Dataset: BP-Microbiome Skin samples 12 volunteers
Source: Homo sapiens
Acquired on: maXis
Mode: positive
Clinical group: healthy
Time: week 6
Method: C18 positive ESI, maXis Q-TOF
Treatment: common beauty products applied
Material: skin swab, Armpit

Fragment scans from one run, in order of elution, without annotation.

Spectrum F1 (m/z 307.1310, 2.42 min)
162.0237:100 179.0410:65 305.1632:52 276.0685:38 173.0862:37 115.0748:36 179.0693:35 288.1848:31 76.0185:30 98.9742:29 291.1790:26 240.0842:26 128.0372:25 169.0485:25

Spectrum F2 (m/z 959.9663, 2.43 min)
959.9620:100 957.9919:21 522.6964:16 847.5543:16 409.1909:15 125.0275:14 184.9848:13 209.0620:13 450.2288:13 225.0737:12 323.0008:12 442.1292:11 299.1432:11 367.0435:11

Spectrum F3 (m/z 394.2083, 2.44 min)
394.2080:100 156.0777:64 239.1395:53 146.9991:43 180.1502:42 230.9147:42 143.9971:41 240.1392:39 131.0463:36 128.1102:34 265.1147:34 250.0984:31 299.0606:31 200.9590:30

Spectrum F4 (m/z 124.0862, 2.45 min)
124.0837:100 106.0703:35

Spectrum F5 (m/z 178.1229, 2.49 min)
178.1200:100 89.0605:54 133.0977:44 127.1322:42 119.0611:41 101.0576:40 120.0500:40 117.0652:13 129.1507:5

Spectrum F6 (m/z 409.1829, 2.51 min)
409.1835:100 278.9859:7 150.1319:7 182.0870:6 149.1373:6 251.0832:6 310.8628:6 393.2751:6 341.2429:5 191.1867:5 295.1373:5 121.1000:5 407.1768:5 101.0576:5

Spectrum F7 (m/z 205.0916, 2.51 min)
205.0912:100 183.0764:37 161.0668:26 189.0488:14 187.0452:10 165.0379:8 119.0003:7 120.0805:7 126.0464:7 145.0222:7 163.0292:7 115.1119:6 145.0006:6 187.0964:6

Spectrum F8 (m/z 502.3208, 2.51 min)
371.2263:100 133.0885:35 372.2267:18 151.0931:15 261.0520:15 448.0926:15 132.1016:14 240.1427:14 234.0729:14 375.2347:13 433.1755:12 499.1751:12 428.0234:12 168.8624:12

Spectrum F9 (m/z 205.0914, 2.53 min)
205.0898:100 187.0986:36 161.0672:34 183.0802:21 89.0587:19 145.0150:18 139.0523:13 164.9741:12 146.0846:11 194.9848:10 178.0352:9 132.9556:8 163.0310:8

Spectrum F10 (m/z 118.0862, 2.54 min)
118.0864:100 89.7523:18

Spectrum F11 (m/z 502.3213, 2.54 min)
371.2320:100 177.1107:31 321.9333:30 447.1842:28 133.0817:27 156.9995:25 401.9240:25 89.0605:23 158.9057:22 451.0051:21 260.0829:21 265.1049:20 329.1568:20 372.2337:20

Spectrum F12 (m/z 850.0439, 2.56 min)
808.0073:100 809.0090:41 209.0129:34 850.0472:33 319.9318:31 324.9075:27 551.1505:26 190.0367:26 287.9551:24 238.9519:23 444.0745:23 448.9934:23 467.1778:23 810.0370:21

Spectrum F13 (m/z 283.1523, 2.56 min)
283.1532:100 85.0874:53 185.1198:47 76.0219:42 183.1049:42 248.2500:38 121.0824:37 267.1802:37 99.0434:35 209.1135:35 247.2456:35 267.1380:35 145.1418:34 232.9701:34

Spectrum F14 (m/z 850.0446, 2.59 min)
807.9958:100 237.0751:31 173.0704:30 808.0979:29 635.9536:28 267.0098:27 409.9500:27 319.0898:27 760.0828:27 171.1458:25 676.0716:25 239.0319:22 339.1566:22 575.0319:22

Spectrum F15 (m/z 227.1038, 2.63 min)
227.1042:100 205.0982:10 167.0668:8 196.0856:8 183.0836:8 161.0594:8 167.0411:8 189.0435:7 193.9702:7 225.0618:7 150.9686:6 219.0780:6 145.0198:6 205.2538:3

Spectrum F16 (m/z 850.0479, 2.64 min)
807.9975:100 484.1846:36 850.0580:33 483.1770:27 433.9994:21 204.0878:19 814.1617:19 564.9520:18 563.9885:17 656.0031:17 431.9395:16 319.9463:16 428.9618:16 175.9935:16

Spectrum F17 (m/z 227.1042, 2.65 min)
227.1048:100 183.0784:27 161.0641:17 184.0991:17 205.0912:15 154.1630:15 189.0445:14 209.0792:14 169.9725:14 207.0559:13 149.0671:12 116.9643:12 143.9923:11 187.0263:10

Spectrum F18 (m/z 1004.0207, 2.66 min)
943.9987:100 450.5073:32 82.8795:29 510.5426:29 922.0121:29 944.9967:29 637.1397:28 945.0515:28 903.3588:28 532.0089:27 531.1610:26 519.0082:25 767.6322:25 257.1421:23

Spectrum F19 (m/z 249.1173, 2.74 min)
249.1162:100 233.0688:17 227.1067:15 211.0468:9 190.0943:8 218.0992:8 183.0754:8 196.0882:8 173.0730:8 226.0677:7 232.1667:7 141.0495:6 189.0390:6 207.0487:6

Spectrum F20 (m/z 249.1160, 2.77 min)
249.1149:100 206.0918:20 233.0611:16 161.0982:13 205.1198:12 177.0577:12 190.0981:12 221.1204:12 145.0628:12 183.0780:11 227.0999:11 226.0378:11 175.0768:10 217.0816:10

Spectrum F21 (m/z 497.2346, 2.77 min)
497.2348:100 205.1027:13 288.1407:13 181.0877:13 337.1679:13 495.6768:12 257.1322:12 315.2027:11 373.1196:11 155.0378:11 391.1215:11 432.0218:11 180.0646:11 244.1142:10

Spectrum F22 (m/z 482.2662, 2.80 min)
267.1631:100 255.0264:68 87.0422:67 231.0716:63 239.0871:62 245.0500:62 384.8879:56 267.1250:53 268.1527:50 421.8643:50 111.0743:47 319.1501:47 322.1366:47 203.0864:45

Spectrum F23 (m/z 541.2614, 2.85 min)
541.2606:100 507.4960:16 219.0995:9 538.9638:9 204.0707:7 182.0575:7 498.5935:7 238.9612:7 498.9842:7 170.9717:6 184.0747:6 519.0054:6 95.0118:6 489.4741:6

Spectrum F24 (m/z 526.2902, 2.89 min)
279.1323:100 280.1319:77 184.0694:43 313.0890:42 191.0411:41 115.0779:40 361.0811:38 442.0204:35 459.0704:34 523.3419:33 269.1630:32 273.1367:32 287.1161:31 301.1169:31

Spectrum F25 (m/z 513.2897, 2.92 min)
257.1505:100 129.0660:43 111.0787:41 130.0491:21 258.1512:20 343.0999:15 243.0873:12 257.2005:12 137.0599:11 316.1317:11 267.1771:11 291.0467:11 112.0853:10 147.0773:10

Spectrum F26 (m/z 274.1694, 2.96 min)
257.1482:100 129.0580:81 193.1293:75 102.0653:74 177.1106:71 185.9836:61 125.0318:56 197.0246:53 205.8150:47 230.1056:43 221.1364:36 235.0257:36 238.1106:31 195.0346:20

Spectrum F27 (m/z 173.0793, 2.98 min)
173.0773:100 155.1072:38 82.0257:27 155.0687:27 127.0779:25 128.0200:22 123.0217:20 139.1156:20 143.9994:19 155.0206:19 146.0582:17 85.0599:16 150.0199:16 128.1091:16

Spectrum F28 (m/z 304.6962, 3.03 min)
162.0208:100 290.1460:55 89.0576:40 144.0079:38 228.1558:34 133.0874:33 285.2797:32 111.1214:29 189.0378:22 296.1866:22 187.1132:22 166.0866:21 200.1341:21 130.0469:21

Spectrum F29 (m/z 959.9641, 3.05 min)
959.9684:100 547.2068:73 713.9577:39 697.9544:33 211.1335:31 593.1724:31 569.2121:30 818.0115:30 563.0633:29 682.5583:29 870.9310:29 719.1352:27 958.2998:27 831.2951:27

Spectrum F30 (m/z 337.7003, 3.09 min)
329.1852:100 210.1160:86 89.0583:74 188.0998:63 318.6941:50 232.1318:43 331.1760:38 330.1710:36 122.0688:35 144.0804:35 262.1259:34 276.1556:34 187.8590:32 329.0414:32

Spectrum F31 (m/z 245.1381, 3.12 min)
91.0545:100 111.0806:99 204.9406:99 126.0966:96 170.1098:94 218.1727:88 170.9925:87 155.1023:85 172.0755:81 170.0658:78 226.0081:70 218.1374:65 96.0903:62 157.9874:62

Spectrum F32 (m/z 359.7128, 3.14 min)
89.0583:100 166.0902:99 340.7069:74 351.2047:74 133.0844:70 188.1015:69 177.1151:61 337.1681:58 90.0651:58 351.6998:54 352.2070:53 232.1343:48 210.1171:47 134.0894:41

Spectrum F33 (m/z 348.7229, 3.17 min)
221.1406:100 166.0866:94 199.1229:94 155.0997:92 169.1259:90 177.1121:90 334.1597:90 137.1297:88 87.0441:87 297.2103:87 113.9800:83 286.0827:83 101.0596:82 113.0566:79

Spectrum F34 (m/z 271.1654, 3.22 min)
130.0538:100 147.0777:80 125.0986:79 211.0952:64 129.0650:52 148.0809:45 212.0879:44 228.9945:44 185.1308:41 208.1231:40 195.1098:38 251.0487:38 101.0707:34 253.1919:31

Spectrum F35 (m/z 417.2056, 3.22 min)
303.1039:100 417.2056:84 265.1060:40 200.0470:31 392.1866:31 203.0740:28 140.0668:27 205.1029:27 162.0232:26 142.0845:25 304.1090:25 285.1064:24 182.0587:24 218.0994:23

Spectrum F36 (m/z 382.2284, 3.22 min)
373.2097:100 89.0582:92 210.1152:91 178.1202:56 220.0648:54 373.7193:52 133.0850:50 359.1497:50 331.2231:48 221.1780:48 177.1108:47 365.2444:46 199.0922:45 325.2448:45

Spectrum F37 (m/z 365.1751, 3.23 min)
365.1772:100 101.0617:93 130.0482:93 155.0875:89 179.0501:88 211.0528:88 162.0215:86 330.1442:85 181.1494:83 311.1434:83 250.0607:81 347.1638:81 109.0992:79 193.1074:79

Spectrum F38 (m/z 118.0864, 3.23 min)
118.0869:100 101.0237:11

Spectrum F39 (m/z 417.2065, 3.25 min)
303.0977:100 417.2108:54 304.0985:24 243.0626:22 214.9519:18 250.8503:16 180.0568:16 80.9508:15 257.0815:15 201.0351:15 200.0531:14 173.1542:14 200.0836:14 375.1617:14

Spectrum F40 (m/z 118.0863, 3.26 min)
118.0868:100 84.8767:12

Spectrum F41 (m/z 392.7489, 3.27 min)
155.0974:100 89.0638:79 124.0845:63 252.1687:60 391.1572:60 384.7343:55 370.7354:53 272.0635:49 112.0780:47 265.1632:47 177.1122:46 192.0729:46 133.0835:45 245.1124:45

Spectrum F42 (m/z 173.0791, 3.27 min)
173.0777:100 150.0171:50 147.0594:49 156.0718:40 128.1474:38 132.0061:37 108.0841:35 102.0694:29 91.0527:25 169.9466:19 141.0874:13

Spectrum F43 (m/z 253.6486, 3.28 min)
162.0241:100 202.1338:95 116.0169:84 164.0180:79 185.1145:52 203.1347:50 144.1020:48 193.0797:47 245.1355:45 206.1176:43 230.9568:42 199.0977:38 171.9921:37 237.1088:37

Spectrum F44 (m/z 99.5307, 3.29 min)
98.5100:100 99.0434:94 99.9675:28

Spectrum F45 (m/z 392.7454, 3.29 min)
89.0614:100 133.0811:88 243.1525:70 202.0453:64 210.1094:63 149.0246:58 163.1206:58 391.1627:58 226.1784:57 101.0596:55 120.0827:55 123.0459:55 176.1068:53 171.7914:50

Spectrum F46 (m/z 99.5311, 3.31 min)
97.0299:100

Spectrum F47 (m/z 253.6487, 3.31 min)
116.0169:100 202.1403:81 85.0261:59 158.8882:50 219.1189:49 195.0625:47 76.0424:47 133.0840:44 134.9642:42 162.0231:42 173.0391:42 213.1110:42 167.1453:37 234.9466:36

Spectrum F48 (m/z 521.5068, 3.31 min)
507.4963:100 362.8964:29 228.9102:27 160.9798:26 318.2063:26 498.4917:25 421.2931:24 510.4930:24 498.9798:23 239.1211:22 343.8515:22 345.0247:21 464.1142:21 391.2594:20

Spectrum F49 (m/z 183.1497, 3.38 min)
156.1396:100 183.1509:77 141.9558:70 113.9673:45 157.1407:41 87.0107:32 180.0140:31 160.9772:24 123.1187:21 172.1147:20 159.9666:20 179.1057:19 141.9813:18 178.9913:18

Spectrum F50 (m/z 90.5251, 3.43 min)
88.0206:100

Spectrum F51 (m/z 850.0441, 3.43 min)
807.9985:100 850.0443:52 211.0932:36 609.0511:35 449.7439:33 319.1646:33 543.9504:31 404.9346:29 408.0568:29 602.9587:29 372.1262:28 435.0727:28 460.8696:28 559.9924:27

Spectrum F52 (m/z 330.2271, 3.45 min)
330.2310:100 149.0604:27 285.1020:24 142.9470:15 244.1238:15 141.1280:14 210.0836:14 107.0862:14 145.0821:14 169.1199:13 151.0810:13 313.0925:11 129.0830:11 233.0614:11

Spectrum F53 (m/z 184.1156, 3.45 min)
184.1141:100 141.9560:61 179.1071:54 161.0993:52 181.1254:50 156.1355:38 105.9578:37 97.9898:34 125.0341:32 157.1361:31 125.0768:28 79.0219:28 143.0860:26 142.9613:26

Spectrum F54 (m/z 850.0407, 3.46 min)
807.9941:100 850.0457:71 809.0129:42 441.3187:31 339.0215:28 675.9896:26 688.6956:25 482.9853:23 372.9972:22 652.7386:22 808.5450:22 810.0153:21 328.9803:20 367.2149:19

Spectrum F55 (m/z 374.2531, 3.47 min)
374.2524:100 171.1364:32 135.1144:27 109.0660:23 372.2504:21 195.1348:20 217.1522:20 312.0838:20 122.0601:19 235.0137:19 188.0907:18 297.1592:18 80.9473:18 326.1739:17

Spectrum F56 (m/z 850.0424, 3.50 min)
807.9974:100 850.0458:29 175.9908:22 289.1676:22 808.1151:22 808.9943:21 363.0049:21 324.9364:21 563.9507:21 326.1021:20 744.9400:20 591.9532:19 339.0652:19 416.8332:19

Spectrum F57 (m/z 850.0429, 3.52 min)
807.9990:100 850.0454:51 809.0070:21 207.0605:19 228.9072:18 694.3045:17 619.0358:16 808.9656:16 721.4031:16 245.9441:15 413.2250:15 320.9142:15 339.9298:14 482.0132:13

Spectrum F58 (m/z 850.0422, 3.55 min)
808.0040:100 850.0540:62 563.9796:40 736.1448:38 497.2678:36 245.0690:32 525.0946:31 809.9931:31 247.9341:31 475.0733:30 726.6133:30 522.2288:29 228.9645:29 299.9243:27

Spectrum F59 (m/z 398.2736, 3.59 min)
398.2736:100 100.9917:47 248.1969:45 151.9986:43 282.2327:42 355.7821:40 226.9355:38 322.9115:34 375.9900:34 103.0791:32 370.9919:32 379.1844:32 357.8849:31 142.1827:31

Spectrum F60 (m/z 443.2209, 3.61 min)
443.2199:100 329.1175:93 330.1219:41 425.1948:31 189.0368:26 226.0874:24 151.0733:21 86.0972:19 238.1815:19 331.1095:18 345.3277:18 171.0160:18 201.0549:17 276.9379:17

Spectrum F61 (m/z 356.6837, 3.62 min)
184.0732:100 347.6960:51 99.0454:46 247.1208:46 300.1377:44 260.9430:43 356.6856:41 299.1295:39 258.0897:38 84.9592:38 254.2020:34 103.0760:33 141.0733:32 187.1432:32

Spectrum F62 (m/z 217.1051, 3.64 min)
217.1034:100 175.0717:22 155.0652:22 174.0815:21 180.1075:19 211.0095:15

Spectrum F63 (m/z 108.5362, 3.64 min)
98.5081:100 86.9997:66 92.5765:6

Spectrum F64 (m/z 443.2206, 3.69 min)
329.1177:100 443.2209:49 331.1313:33 270.0770:26 226.0889:20 297.1455:19 208.0762:17 129.1034:16 267.1188:16 255.0807:16 285.1222:15 87.0460:14 330.1171:14 269.1011:14

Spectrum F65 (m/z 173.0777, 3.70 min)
173.0784:100 125.9650:29 163.9851:28 143.9923:23 126.0565:22 129.0514:22 132.0084:20 131.9262:15 138.1046:15 150.9003:14 95.0797:13 147.8415:2

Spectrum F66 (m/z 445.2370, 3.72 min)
331.1275:100 445.2351:81 329.1148:51 210.0922:36 332.1302:35 145.0486:29 161.1287:27 443.2122:27 176.1069:25 247.1721:25 286.0796:25 330.1141:25 427.2303:25 443.3045:24

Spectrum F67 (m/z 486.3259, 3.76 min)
486.3288:100 87.0404:36 238.1016:32 184.1098:28 109.1033:27 129.0943:27 195.0958:26 154.1802:25 175.0269:25 469.1856:25 373.1391:24 152.0599:24 326.8383:23 177.0922:23

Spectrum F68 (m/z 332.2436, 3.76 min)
332.2420:100 162.0219:91 318.1761:63 149.0573:28 216.8797:28 132.0997:26 83.0207:25 116.0192:25 137.0530:23 273.8040:22 161.9118:21 315.1535:21 215.1501:21 288.8567:20

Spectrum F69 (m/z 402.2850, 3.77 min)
402.2844:100 137.1321:19 103.0780:19 203.9032:19 86.0344:18 225.1095:18 190.8488:17 95.0837:17 135.0774:16 171.1355:16 111.0785:16 225.1810:16 225.0558:16 333.1142:16

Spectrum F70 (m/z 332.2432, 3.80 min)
332.2424:100 149.0596:26 150.0710:15 145.0455:14 163.0292:14 162.0206:13 234.0243:13 225.1333:12 116.0180:12 315.1499:12 195.0320:11 287.0520:11 85.0270:11 137.0949:11

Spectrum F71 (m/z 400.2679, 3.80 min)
400.2664:100 198.1564:11 99.0791:10 165.0508:9 398.1866:9 269.7502:9 312.1540:9 195.1764:9 370.8961:9 275.0224:9 181.0985:8 189.1117:8 357.1219:8 107.0471:8

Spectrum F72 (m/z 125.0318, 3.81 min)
113.9652:100 108.0469:70 107.0593:58 125.0335:48 115.0757:41

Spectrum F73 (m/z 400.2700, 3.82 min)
400.2719:100 123.0835:15 139.1156:13 135.0751:13 163.1435:13 342.1066:13 153.1281:12 110.0668:11 264.1317:11 341.2027:11 337.9937:10 121.0978:10 249.1060:10 117.1105:9

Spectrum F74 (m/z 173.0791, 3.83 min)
173.0823:100 155.1067:74 95.0836:68 93.0726:47 109.0971:46 155.0751:27

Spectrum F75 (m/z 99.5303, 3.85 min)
100.0132:100

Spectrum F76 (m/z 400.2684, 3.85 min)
400.2679:100 162.1674:15 288.0701:15 272.9791:14 275.1873:12 145.0515:12 99.0781:11 176.0436:11 323.1044:11 363.2639:11 221.1514:11 85.0325:11 143.0802:11 164.1174:11

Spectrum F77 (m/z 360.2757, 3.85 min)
360.2717:100 161.0278:28 179.0470:27 153.0912:25 301.1268:25 85.0270:25 184.0740:24 167.0848:23 163.0800:23 349.6743:23 162.0510:23 327.0793:23 257.0369:22 175.0349:21

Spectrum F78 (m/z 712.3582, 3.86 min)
712.3531:100 184.0718:91 104.1063:63 351.2461:37 710.3350:33 266.9563:32 661.4214:32 418.1574:30 485.1475:30 466.7947:29 655.2244:29 696.3278:29 709.3393:29 131.0896:28

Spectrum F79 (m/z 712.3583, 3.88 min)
712.3615:100 104.1046:50 180.0781:40 184.0733:30 83.0207:27 308.9976:24 417.1700:24 426.2692:23 281.1350:22 235.1447:21 256.9698:20 452.9364:20 321.1706:20 357.0280:20

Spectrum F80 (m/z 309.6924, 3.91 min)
221.1769:100 209.1539:87 179.0500:86 140.0692:74 101.0637:65 157.0942:61 132.8846:56 144.0114:55 181.1521:55 225.0499:54 309.6899:54 255.1092:52 223.0414:49 161.1312:47

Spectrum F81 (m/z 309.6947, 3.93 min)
179.0484:100 258.1855:94 144.0114:76 111.0827:75 85.0270:72 275.1016:70 181.0772:68 148.9772:67 237.1487:64 282.1760:64 241.1018:60 123.1166:59 203.1489:59 259.8651:59

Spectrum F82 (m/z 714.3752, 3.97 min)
714.3749:100 184.0740:70 104.1072:23 621.2587:7 712.3561:7 105.1113:7 353.2840:7 693.7391:7 367.8553:7 247.1709:7 697.4457:7 104.0755:6 107.0471:6 258.1089:6

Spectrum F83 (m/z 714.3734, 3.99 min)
714.3722:100 184.0741:67 696.3685:16 104.1054:13 258.1004:11 86.0916:9 106.1113:8 212.0619:8 494.8944:8 711.2309:8 497.1612:7 291.0605:7 192.9169:7 711.4111:6

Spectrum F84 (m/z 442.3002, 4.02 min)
442.3056:100 249.1832:92 267.1904:62 162.0213:44 428.2140:40 155.1384:31 127.0808:31 347.2773:30 183.0434:30 183.1429:29 268.1888:29 349.1952:29 153.0888:28 167.1389:28

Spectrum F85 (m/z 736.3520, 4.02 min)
184.0732:100 415.2562:63 349.1840:61 463.1472:60 175.0691:58 271.0973:56 104.1079:50 410.1035:50 736.3560:50 353.2111:50 435.2097:49 209.0793:46 446.1679:46 655.2299:45

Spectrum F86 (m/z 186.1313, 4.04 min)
163.1159:100 186.1305:93 127.0925:47 113.0229:32 162.0081:29 180.0169:28 75.1010:21 75.0252:21 145.1049:21 163.9418:21 181.1223:21 164.1161:20 130.9963:18 99.0574:18

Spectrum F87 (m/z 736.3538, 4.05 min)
184.0733:100 168.0473:28 322.9188:27 369.1490:26 304.1216:24 162.0688:21 294.1515:21 223.0712:21 329.1787:21 679.2497:21 627.5275:20 266.9435:19 534.7867:19 553.9175:19

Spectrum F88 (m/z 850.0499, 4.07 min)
808.0015:100 809.0126:45 850.0440:38 167.9442:32 243.9251:31 147.9600:30 529.1609:30 229.9310:29 513.0295:29 573.1844:29 337.2408:26 409.0212:26 464.9756:26 691.5261:26

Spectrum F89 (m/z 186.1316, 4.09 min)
163.1148:100 145.1031:61 186.1301:53 89.0400:22 181.1263:22 167.1466:21 125.0809:17 168.0963:17 107.0533:17 146.1064:17 135.0867:16 121.1001:15 168.1169:15 181.9504:15

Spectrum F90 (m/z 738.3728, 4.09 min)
184.0737:100 738.3718:96 271.2068:62 253.1874:46 351.1607:39 352.1617:34 315.2628:32 369.1718:32 104.1055:30 279.2498:20 275.2403:19 714.0490:18 537.2582:18 371.1684:17

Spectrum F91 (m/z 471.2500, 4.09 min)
471.2541:100 357.1459:64 314.1101:54 189.0353:53 275.1996:48 305.1244:44 241.9948:44 151.0811:43 123.0328:41 413.1450:40 161.8108:38 399.1872:37 293.2155:37 469.2301:37
